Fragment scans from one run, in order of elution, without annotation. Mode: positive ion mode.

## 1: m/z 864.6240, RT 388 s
tall: [221.1660 245.2177 326.9613 339.3001 342.1789 443.2160 467.3878 474.3079 477.9984 498.3754 530.3864 547.3314 571.4568 603.4058 832.5649 849.5819 862.6572 862.6867]

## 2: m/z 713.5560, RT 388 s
tall: [433.3087 713.5461]
medium: [145.0702 237.1592 301.1937 336.1738 377.3203 415.2670 433.2868 434.3142 434.3325 536.9678 537.9670 575.5004 620.9766 624.4474 670.3964 695.5397]

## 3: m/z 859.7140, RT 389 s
tall: [579.4354 580.4389 581.4550 582.4612]

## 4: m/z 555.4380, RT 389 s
tall: [538.5209 555.4410]
medium: [264.2701 281.1902 282.2803 300.2903 520.5127 539.5244]
short: [89.0579 133.0891 253.1618 256.2632 263.1790 265.2577 318.2964 318.3127 521.5106 540.5249]

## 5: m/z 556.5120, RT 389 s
tall: [538.5188 539.5242]
medium: [253.1576 256.2578 263.1761 264.2701 281.1866 282.2791 300.2939 318.3038 520.5148 540.5248]
short: [133.1040 159.1190 187.1515 283.2762 521.5102 539.4457]

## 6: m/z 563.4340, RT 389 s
tall: [281.1905]
medium: [93.0674 119.0884 121.0683 147.0854 147.1183 173.0959 225.1240 235.1438 263.1819 282.1935 429.3756 460.9557]
short: [131.0841 133.0667 155.1419 199.1463 207.1142]

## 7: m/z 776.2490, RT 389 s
tall: [281.0526 341.0180 355.0719 356.0692 429.0899]
medium: [149.0447 207.0320 223.0636 267.0003 267.9997 282.0502 342.0218 343.0180 357.0699 371.0983 430.0931]
short: [73.0469 372.1062]

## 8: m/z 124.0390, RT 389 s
tall: [83.0623 84.0632]

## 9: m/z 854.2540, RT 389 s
tall: [95.0842 207.0299 266.9982 279.2318 281.0489 355.0704 356.0710]
medium: [95.0923 109.1028 149.1351 187.1469 223.0615 261.2239 282.0548 283.0586 341.0200 342.0263 430.0872]

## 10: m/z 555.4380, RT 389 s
tall: [538.5192 555.4410]
medium: [281.1880 282.2786 300.2946 539.5247]
short: [81.0720 159.1201 199.1423 237.1669 263.1750 264.2609 264.2717 265.2531 282.1915 318.3030 520.4990 540.5140]

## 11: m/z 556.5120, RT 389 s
tall: [538.5190 539.5275]
medium: [264.2639 281.1874 282.2826 300.2891 318.2997]
short: [171.1183 183.1161 211.1517 256.2626 263.1765 265.2726 279.2211 502.5163 520.5032 521.5178 540.5262]

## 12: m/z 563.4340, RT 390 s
tall: [281.1903 282.1942]
medium: [119.0873 145.1026 147.0785 147.1140 173.0930 199.1151 221.1341 225.1335 263.1804 283.1971 429.3820]
short: [133.0668 211.1168 253.1570 475.0023 503.1878]

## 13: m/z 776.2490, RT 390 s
tall: [281.0516 341.0197 355.0710 356.0712]
medium: [73.0468 207.0347 223.0639 267.0011 282.0529 342.0189 343.0164 357.0697 371.1021 372.1034 429.0895 430.0890]
short: [268.0011 415.0399]

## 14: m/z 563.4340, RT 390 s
tall: [281.1909]
medium: [105.0678 119.0828 121.0996 131.0476 147.0749 147.0839 147.1178 157.1058 173.0961 211.1093 225.1286 253.1983 263.1808 265.2537 282.1878 282.2018 429.3741]

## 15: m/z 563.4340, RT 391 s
tall: [281.1896]
medium: [105.0720 119.0843 147.0827 147.1185 173.0958 225.1263 239.1466 263.1804 265.2554 282.1912 475.0131]
short: [131.0456 135.1191 159.0775 171.0836 199.1544 241.1542]

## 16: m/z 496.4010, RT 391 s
tall: [89.0598 133.0854 177.1092 283.1718]
medium: [134.0944 160.0807 188.1114 236.1457 239.1565 283.1944 327.1146 328.0831 410.4105 461.0699 462.9671 478.0076 479.2738 496.3982]

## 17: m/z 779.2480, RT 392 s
tall: [281.0492 282.0509 283.0487 341.0180 343.0207 355.0706 356.0711 357.0689 358.0698 431.0833]
medium: [207.0326 223.0618 266.9983 268.9977 342.0181 343.0066 429.0882 430.0898]

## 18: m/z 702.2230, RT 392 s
tall: [281.0505 341.0171 355.0696 356.0704 429.0888]
medium: [207.0336 223.0635 266.9986 282.0517 283.0522 342.0164 343.0134 357.0681 371.1007 372.1011 430.0864 431.0887]
short: [73.0470]

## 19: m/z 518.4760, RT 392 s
tall: [262.2533 281.0519]
medium: [250.2530 263.2585 280.2646 415.0373]
short: [147.0632 207.0299 207.0416 223.0685 256.2639 282.0484 283.0474 326.9670 488.4804 500.4719 500.4943 501.4930]

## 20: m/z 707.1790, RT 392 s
tall: [707.1710]
medium: [281.0490 357.0681 359.0671 377.3236 378.3217]
short: [184.0770 208.0383 209.0343 226.0726 270.9859 282.0531 283.0446 341.0180 344.0229 355.0694 356.0788 431.0902]

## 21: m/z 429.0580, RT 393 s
tall: [165.0914 341.0191 342.0194 343.0164 415.0394 416.0285]
medium: [137.0953 137.1042 163.1100 163.1435 177.0918 191.1034 205.1266 325.9835 326.9561 326.9746 327.9617 331.2685]

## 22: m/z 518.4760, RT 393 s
tall: [262.2523 263.2553]
medium: [250.2530 280.2623 281.0552 500.4831]
short: [119.0850 147.0648 149.0438 223.0699 245.2299 256.2585 281.0375 281.2688 282.0472 327.9637 415.0367 501.4844]

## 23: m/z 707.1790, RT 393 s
tall: [184.0773 377.3127 377.3257 378.3204]
medium: [209.1328 251.1741 254.1604 279.2389 331.1411 356.0706 396.2272 478.3286 527.4037 635.4218 668.5159 669.4360 669.5381 690.6417]

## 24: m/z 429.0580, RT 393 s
tall: [165.0924 191.1075 326.9695 341.0208 415.0332]
medium: [137.0996 149.0602 149.0939 163.1114 177.0879 177.1325 193.1160 205.1252 219.1381 289.2188 341.0032 342.0187 343.0174]

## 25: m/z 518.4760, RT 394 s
tall: [262.2534]
medium: [250.2556 263.2507 263.2647 280.2602 281.0483]
short: [133.0981 150.1313 207.0240 221.0866 256.2603 264.2549 281.2604 326.9664 400.9949 415.0401 500.4843 501.4933]

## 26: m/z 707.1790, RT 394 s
tall: [377.3177 378.3281 707.1767]
medium: [119.0891 149.1060 230.0478 251.1770 267.1825 357.0665 374.1147 446.3508 663.4417 664.4145 664.4802 667.1415 669.4153 705.4756 705.5744]

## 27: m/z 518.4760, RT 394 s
tall: [262.2535]
medium: [250.2541 263.2543 280.2661 281.0498 282.0535]
short: [147.0677 148.0771 219.2192 256.2556 263.2653 264.2690 281.2667 341.0191 415.0284 415.0460 500.4880 501.4857]

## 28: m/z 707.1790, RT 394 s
tall: [377.3196 707.1777]
medium: [157.1019 177.1201 230.0536 251.1779 270.0687 279.1548 378.3252 409.3355 446.3406 474.3434 514.3998 669.5025 675.3884 705.4655 705.5324 705.5552]

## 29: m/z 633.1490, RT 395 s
tall: [633.1515]
short: [283.0507 343.0211 356.0774 357.0549 357.0783 358.0692 359.0664 631.4924]

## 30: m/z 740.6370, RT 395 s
tall: [601.5193 740.6280]
medium: [236.1485 474.3819 475.3809 483.3885 500.3979 501.4035 599.5109 601.5837 602.5229 738.6194]
short: [456.3664 457.3726 476.3797 502.3970 600.4984 679.5114]

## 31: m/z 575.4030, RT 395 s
tall: [266.9984 281.0532 355.0697]
medium: [73.0466 221.0853 267.9979 282.0553 356.0706 400.9866 415.0393 475.0051]
short: [109.0972 147.0650 149.0480 222.0870 268.9760 357.0681 400.9555]

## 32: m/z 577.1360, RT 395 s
tall: [221.0857 266.9971 281.0497 355.0703 356.0706]
medium: [73.0455 268.0041 269.0042 341.0165 357.0659 400.9849 415.0396 476.0011 575.4095 575.5055]
short: [268.9836 282.0437 283.0497]

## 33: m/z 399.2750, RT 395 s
tall: [341.0155 342.0184 343.0165]
medium: [177.0357 266.9984 324.9906 325.9861 342.0045 344.0184 355.0687 356.0666 357.0688 381.3237]
short: [343.0374 358.0659 359.0380 360.0140 383.1618]

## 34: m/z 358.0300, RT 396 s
tall: [266.9969 268.9959 269.9977 341.0139 342.0166]
medium: [228.1086 245.1979 252.9641 256.1495 267.0110 267.9963 270.9737 271.0015 271.0976 287.0054 316.0892 326.9582 341.0474]

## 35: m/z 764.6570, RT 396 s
tall: [357.0613 357.0772 482.3863 500.3943 501.3936]
medium: [223.0617 281.0536 284.0400 341.0235 344.0205 355.0677 358.0558 358.0749 359.0698 371.1009 432.0919 483.3856 762.6250]

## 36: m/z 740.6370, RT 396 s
tall: [601.5194 740.6330]
medium: [236.1508 474.3796 475.3822 501.3995 602.5276 738.6227]
short: [456.3689 457.3635 476.3849 483.3981 500.3974 599.4996]

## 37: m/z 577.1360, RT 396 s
tall: [222.0860 267.0011 355.0706 356.0679 475.0066 476.0124 575.4120]
medium: [73.0465 135.1145 147.0674 221.0902 247.2517 265.2584 281.0530 341.0168 400.9863 474.9832 563.0747]

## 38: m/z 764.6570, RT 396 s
tall: [482.3817 500.3981]
medium: [73.0495 266.9975 268.0023 281.0528 283.0447 343.0119 355.0721 356.0673 357.0630 358.0737 359.0624 431.0937 483.3920 484.4012 501.3976 676.5331]

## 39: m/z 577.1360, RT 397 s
tall: [147.0658 221.0823 281.0521 400.9895 474.9993 476.0053 575.4153 575.5090]
medium: [73.0492 109.1017 184.0785 222.0864 265.2445 283.0520 355.0622 356.0756 357.0957 536.4909]

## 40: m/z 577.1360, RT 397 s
tall: [147.0648 149.0510 266.9953 322.1536 355.0743 400.9792 402.9822 475.0046 575.4125]
medium: [221.0878 299.2616 301.2624 313.2880 326.2624 341.0196 400.9655 415.0297 450.2608]

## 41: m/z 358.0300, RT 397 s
tall: [73.0475 205.0852 245.1994 246.2062 268.9972 289.1859 325.3681 325.9974 326.9615 341.0115 341.0436 342.0056 343.0515]
medium: [228.1980 256.1203 317.1586 329.0916 342.0186]

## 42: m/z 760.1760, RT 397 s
tall: [184.0741 281.0524 355.0699 356.0706 673.5383 674.5433]
medium: [207.0341 223.0644 266.9989 282.0519 341.0180 357.0582 357.0763 371.0974 429.0882 430.0924 675.5449 686.5709]

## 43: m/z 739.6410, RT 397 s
tall: [456.3690 474.3812 475.3799 500.3951]
medium: [236.1499 457.3745 476.3893 482.3824 482.4014 501.3963 601.5237]
short: [483.3895]

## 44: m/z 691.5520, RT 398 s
tall: [691.5489]
short: [690.5170 690.5447 691.4665 691.6154]

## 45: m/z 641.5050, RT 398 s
tall: [277.1547 641.5031]
medium: [144.0896 145.0633 193.1020 197.0962 231.1180 250.1668 278.1550 278.1689 296.1676 309.1829 309.1952 310.1896 522.4333 536.4435 590.4636 622.4869]

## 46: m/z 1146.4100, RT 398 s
tall: [281.0501 341.0179 355.0712]
medium: [266.9937 282.0536 342.0205 356.0704 357.0681 371.0890 429.0916 734.5904]
short: [223.0712 342.0354 371.1065 415.0482 430.0893 431.0882 445.1028]

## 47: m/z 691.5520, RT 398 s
tall: [691.5499]
short: [690.5455 691.4576 691.6351 691.7814]

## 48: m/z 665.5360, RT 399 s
tall: [665.5319]
short: [149.0978 264.2674 282.2823 300.2872 314.2735 400.9744 494.4004 623.5124 626.3978 648.6299 654.4397 663.4655]

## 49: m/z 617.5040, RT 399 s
tall: [617.5106]
medium: [577.4191]
short: [81.0693 107.0859 244.2064 247.2402 251.2259 279.2269 429.0891 527.4852 575.4138 576.4799 576.5040 577.4958 578.4124 599.4825 601.5126 615.4993]

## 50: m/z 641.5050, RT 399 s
tall: [91.0547 139.0327 149.0497 161.0560 185.0903 243.1382 249.1311 250.1256 277.1543 278.1611 282.1539 296.1718 360.2714 362.2678 400.9936 562.4130 590.4531 622.4977]

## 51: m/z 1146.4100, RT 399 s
tall: [281.0507 341.0181 355.0695 429.0881]
medium: [223.0667 266.9992 268.0005 282.0578 342.0226 356.0701 371.0975 415.0375 430.0882]
short: [221.0903 372.0982 403.0031 503.1012 734.6213]

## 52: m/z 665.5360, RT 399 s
tall: [665.5312]
short: [67.0532 221.0838 250.1291 263.2406 264.2708 272.2553 282.2808 282.2964 300.2936 349.3422 353.2527 385.3841 552.3242 626.5440 629.4935 648.6181 653.4651]

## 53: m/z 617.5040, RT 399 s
tall: [617.5125]
medium: [576.4913 577.4171 577.5052]
short: [108.0907 135.1156 169.1582 261.2155 265.2524 279.2283 340.2876 489.4427 527.4995 576.4078 576.5353 577.7645 578.4167 578.5046]

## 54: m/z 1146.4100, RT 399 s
tall: [281.0501 341.0186 355.0713 356.0728 429.0901]
medium: [73.0474 207.0328 221.0890 223.0718 266.9987 282.0504 326.9728 342.0116 342.0251 357.0696 371.0955 415.0474 734.5878]

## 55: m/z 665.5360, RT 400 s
tall: [665.5337]
medium: [300.2914]
short: [97.0605 205.1090 224.0600 265.2538 282.2809 301.1183 327.1168 365.2036 426.3615 431.0826 602.6059 603.4631 612.4598 613.5812 623.4521 663.4375]

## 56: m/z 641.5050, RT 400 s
tall: [89.0583 131.0880 133.0877 177.1157 198.1052 241.1600 248.0923 250.1710 270.1945 277.1529 303.2502 310.1853 359.2963 361.2660 361.2910 563.4905 581.4911 623.5092]

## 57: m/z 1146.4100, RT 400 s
tall: [266.9984 281.0497 341.0196 355.0705 429.0887]
medium: [221.0857 282.0544 342.0229 356.0722 357.0753 371.1019 415.0412 430.0923 431.0823]
short: [207.0368 283.0454 734.5897 736.6108]

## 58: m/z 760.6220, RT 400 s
tall: [673.5387 674.5408]
medium: [184.0744 207.0307 281.0512 341.0175 355.0688 356.0729 357.0698 429.0909 675.5356 686.5677]
short: [223.0607 266.9987 282.0508 283.0453 675.5620 687.5724]

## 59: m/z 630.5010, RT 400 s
tall: [630.5074]
medium: [375.2538]
short: [142.0876 261.2220 279.2372 319.2233 376.2637 505.3936 548.4984 570.4800 570.5002 571.4837 588.5132 591.4261]

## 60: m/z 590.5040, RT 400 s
tall: [276.2695 277.2721 530.4900]
medium: [119.0848 259.2438 272.2520 278.2738 350.3025 351.3076 531.4952 590.5128]
short: [109.1007 133.0968 147.1160 247.2486 313.2716 512.4739 532.5066]

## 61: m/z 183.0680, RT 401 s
tall: [100.9564 141.9824 168.0934]
medium: [99.9631 102.9537 118.9687 120.0838 140.9961 141.0738 142.0543 142.0783 142.9845 143.9811 154.0733 155.0867 156.0925 166.0716 167.0803]

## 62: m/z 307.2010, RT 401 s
tall: [266.9995]
medium: [81.0704 157.1066 171.1156 183.1142 185.1311 186.0406 195.1124 211.1546 237.1650 251.1702 251.1807 252.1908 265.0156 267.9833 268.0009 268.9854 269.9867]

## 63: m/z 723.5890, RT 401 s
tall: [345.2531 346.2565]
medium: [344.2473 347.2593 379.3348 391.2993]
short: [169.0975 173.1284 227.1412 244.2015 245.2026 253.1960 281.0641 391.4589 394.3534 449.2783 685.4418 685.4645]

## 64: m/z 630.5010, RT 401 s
tall: [630.5070]
medium: [375.2453]
short: [89.0605 119.0870 256.1315 303.2929 319.2209 376.2517 570.4705 570.4976 571.4919 591.4601 591.4990 615.4927]

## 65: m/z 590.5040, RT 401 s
tall: [276.2690 277.2740 530.4940]
medium: [213.0673 259.2395 350.3047 351.3045 512.4780 590.5109]
short: [96.0779 133.1018 296.2605 297.2532 332.2188 336.2870 520.2911 531.4962 532.4972]

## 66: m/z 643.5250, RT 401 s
tall: [643.5265]
short: [119.0874 177.1069 182.1123 206.1184 248.0880 249.0935 284.0439 311.2644 339.2858 356.0688 361.2726 505.3777 547.1342 599.1683 602.5209 605.2811 605.4329]

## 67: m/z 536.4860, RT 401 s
tall: [264.2695 518.4905]
medium: [147.0654 147.1160 221.0843 252.2710 253.1937 265.2661 265.2798 281.0542 281.1926 282.1910 282.2767 283.2727 327.1944 506.4931 519.4923]
short: [145.0712]

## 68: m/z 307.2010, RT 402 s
tall: [266.9991]
medium: [183.1179 197.1305 209.1282 251.1698 252.1866 253.1903 265.0163 265.1870 267.9980 268.9906 270.2761 282.1357]
short: [199.1571 225.1632 228.1807 267.0255 269.9977]

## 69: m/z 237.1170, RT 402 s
tall: [90.0629 167.0691 169.1015 181.0980 181.1105 195.1193 195.9268 196.0825 196.1220]
medium: [119.0917 171.1201 180.1015 183.1208 192.9781 195.0853 196.0224 223.1488 234.1500]

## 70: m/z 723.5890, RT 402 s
tall: [345.2544 346.2603]
medium: [145.1017 379.3376 392.2958]
short: [133.1028 143.0834 159.1164 199.1482 253.2020 267.1794 344.2498 363.2712 377.3202 380.3361 391.2957 442.3502 707.5427]

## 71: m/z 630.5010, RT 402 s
tall: [630.5067]
medium: [375.2523 570.4919]
short: [319.2164 319.2317 376.2561 571.4922 572.4876 614.5147]

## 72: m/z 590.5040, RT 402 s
tall: [276.2690 277.2689]
medium: [105.0698 259.2328 259.2471 350.3023 530.4911 531.5005]
short: [81.0711 91.0533 95.0866 109.1030 147.1185 161.1302 336.2837 350.3244 351.3145 532.4837]

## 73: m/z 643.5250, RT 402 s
tall: [643.5253]
short: [81.0724 89.0563 133.0873 198.1234 248.0970 339.2879 360.2682 362.2804 365.2322 415.2565 421.0047 450.3275 558.3962 600.4091 601.5411 605.4647 627.4304]

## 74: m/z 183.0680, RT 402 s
tall: [100.9569 102.9557 141.9835 155.0875]
medium: [59.9293 101.9593 108.0873 128.0615 129.0744 140.9915 142.9881 144.9798 145.1029 153.0660 155.0719 167.0948 168.0971 183.0662]

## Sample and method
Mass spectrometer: Xevo TQ MS
This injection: run type: blank
Study: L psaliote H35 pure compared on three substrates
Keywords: Hyperparasite fungi
Accession: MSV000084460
